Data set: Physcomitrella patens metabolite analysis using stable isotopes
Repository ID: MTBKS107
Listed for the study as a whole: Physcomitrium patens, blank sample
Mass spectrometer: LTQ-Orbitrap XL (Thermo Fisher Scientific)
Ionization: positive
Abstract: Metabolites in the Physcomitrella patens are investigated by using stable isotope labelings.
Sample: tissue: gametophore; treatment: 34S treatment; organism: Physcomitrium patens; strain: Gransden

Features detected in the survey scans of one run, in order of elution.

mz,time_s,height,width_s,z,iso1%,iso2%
652.298,1490,2.5e5,16,1,32,8
195.088,1494,5.8e5,16,-,-,-
680.329,1494,3.6e5,20,1,37,7
345.099,1496,1.7e5,23,2,39,-
689.190,1496,1.6e5,12,1,37,6
732.323,1514,1.9e5,10,1,38,10
195.087,1516,5.5e5,15,-,-,-
457.207,1526,7.4e5,15,1,23,2
474.233,1526,2.3e5,15,1,23,2
191.143,1528,1.7e5,10,1,13,-
409.207,1541,9.1e5,12,1,18,-
426.233,1541,6.6e5,12,1,18,-
353.144,1541,5.2e5,12,1,17,-
454.265,1541,2.3e5,12,1,21,-
476.249,1553,2.5e5,10,1,24,-
459.222,1553,1.5e5,10,1,23,-
539.248,1567,2.4e5,10,1,29,-
584.306,1567,2.0e5,12,1,30,-
163.133,1581,2.5e5,7,1,10,-
539.248,1586,1.9e5,10,1,29,-
623.271,1601,3.1e5,12,1,33,6
635.271,1615,3.3e5,60,1,35,7
252.217,1625,1.1e6,11,1,12,1
224.185,1625,5.9e5,11,1,11,-
207.159,1627,9.9e5,11,1,11,1
195.087,1639,4.7e5,12,-,-,-
195.087,1655,5.0e5,31,-,-,-
182.985,1669,1.6e5,49,1,2,-
195.087,1688,4.7e5,33,-,-,-
195.087,1709,4.5e5,24,-,-,-
442.228,1711,6.1e6,8,1,21,3
470.259,1711,9.0e5,8,1,21,2
249.060,1711,4.4e5,8,1,9,2
351.128,1711,4.4e5,8,1,16,-
866.422,1711,3.9e5,8,1,38,9
369.139,1711,3.6e5,8,1,17,-
425.202,1711,2.4e5,8,1,19,-
406.055,1711,2.0e5,13,1,15,4
447.183,1711,1.8e5,10,1,18,-
231.050,1711,1.8e5,10,1,9,-
